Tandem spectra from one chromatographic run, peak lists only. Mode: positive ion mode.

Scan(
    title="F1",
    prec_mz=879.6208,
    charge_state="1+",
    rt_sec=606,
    masses=np.array([328.2544, 346.2648, 402.2912, 516.2836]),
    heights=np.array([89, 50, 100, 39])
)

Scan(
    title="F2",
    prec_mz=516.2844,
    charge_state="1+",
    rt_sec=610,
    masses=np.array([328.2545, 346.2651, 402.2913, 516.2825]),
    heights=np.array([100, 55, 45, 4])
)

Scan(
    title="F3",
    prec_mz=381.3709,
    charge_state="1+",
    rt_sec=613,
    masses=np.array([95.1039, 131.1032, 210.1749, 213.1632, 225.1934, 256.2706, 291.1241, 292.2453, 297.1695, 307.1409, 323.2874, 340.0543, 345.4280, 346.3556, 353.3446, 361.8435, 363.2761, 364.2876]),
    heights=np.array([6, 4, 28, 3, 5, 5, 9, 69, 3, 15, 8, 3, 4, 21, 7, 4, 39, 100])
)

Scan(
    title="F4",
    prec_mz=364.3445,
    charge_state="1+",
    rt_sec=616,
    masses=np.array([253.3025, 254.2355, 271.2645, 272.2472, 289.2756, 290.2727, 345.3239, 346.3058]),
    heights=np.array([5, 14, 22, 100, 4, 58, 19, 52])
)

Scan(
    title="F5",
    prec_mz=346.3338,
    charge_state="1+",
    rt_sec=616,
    masses=np.array([121.1055, 135.1618, 253.2534, 272.2941, 284.2600, 290.3636, 328.2891, 329.2116]),
    heights=np.array([5, 6, 9, 100, 14, 20, 8, 5])
)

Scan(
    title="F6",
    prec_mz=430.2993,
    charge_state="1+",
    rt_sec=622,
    masses=np.array([159.0153, 261.9240, 263.1588, 263.9727, 265.2633, 310.3651, 311.2636, 324.3204, 341.9856, 344.2240, 346.3649, 370.2480, 389.2428, 392.2018, 393.8959, 395.2955, 412.4626, 413.3666]),
    heights=np.array([17, 20, 19, 12, 8, 13, 100, 18, 31, 20, 10, 54, 62, 7, 16, 69, 15, 20])
)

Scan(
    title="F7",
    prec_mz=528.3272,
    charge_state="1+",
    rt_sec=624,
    masses=np.array([121.0129, 131.0258, 147.0221, 197.0005, 209.0857, 225.0924, 301.1409, 303.1027, 329.1655, 405.2202, 433.2552]),
    heights=np.array([4, 62, 13, 14, 4, 100, 65, 6, 6, 11, 13])
)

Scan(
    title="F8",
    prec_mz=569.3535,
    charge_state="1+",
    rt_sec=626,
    masses=np.array([299.2251, 337.4084, 350.0663, 404.4496, 421.2393, 429.4193, 433.4617, 434.1922, 479.3071, 507.3713, 511.1888, 533.5039, 537.0685, 541.6924, 551.3717, 552.3683, 560.7889, 563.1888]),
    heights=np.array([44, 19, 61, 21, 30, 20, 55, 31, 18, 21, 98, 26, 26, 27, 100, 69, 19, 18])
)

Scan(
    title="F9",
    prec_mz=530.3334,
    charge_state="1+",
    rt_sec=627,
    masses=np.array([130.9912, 131.9948, 133.0484, 147.0873, 148.1001, 197.0498, 198.1459, 225.0628, 226.0822, 227.0624, 301.2061, 302.1294, 303.1333, 406.1671, 407.2672, 434.3294, 435.2333, 512.4662]),
    heights=np.array([72, 48, 10, 13, 9, 14, 8, 67, 100, 35, 25, 54, 42, 11, 16, 7, 23, 10])
)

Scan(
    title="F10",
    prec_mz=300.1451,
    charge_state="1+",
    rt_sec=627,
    masses=np.array([136.0999, 136.8782, 209.7891, 231.8646, 300.1453]),
    heights=np.array([1, 1, 1, 1, 100])
)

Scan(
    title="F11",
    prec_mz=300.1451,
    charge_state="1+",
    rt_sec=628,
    masses=np.array([128.0145, 128.9188, 133.0854, 184.2328, 198.1480, 217.2458, 223.1721, 226.1892, 254.0148, 256.0291, 258.2859, 258.9076, 263.8568, 265.1928, 272.3135, 282.2451, 283.1940, 283.7997]),
    heights=np.array([9, 4, 7, 6, 5, 15, 4, 5, 4, 8, 7, 9, 7, 13, 21, 100, 94, 15])
)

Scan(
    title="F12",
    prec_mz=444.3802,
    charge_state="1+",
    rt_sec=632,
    masses=np.array([324.2957, 325.2643, 362.1570, 384.0497, 385.1059, 386.3066, 402.2604, 403.1743, 426.3284, 427.2929]),
    heights=np.array([100, 55, 6, 40, 9, 8, 9, 63, 8, 3])
)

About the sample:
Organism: Homo sapiens
Mass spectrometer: LTQ Orbitrap Velos
Material: cells
Strain: HEK293T-ACE2
Treatment: SARS-CoV-2 infection (USA-WA1/2020)
Project: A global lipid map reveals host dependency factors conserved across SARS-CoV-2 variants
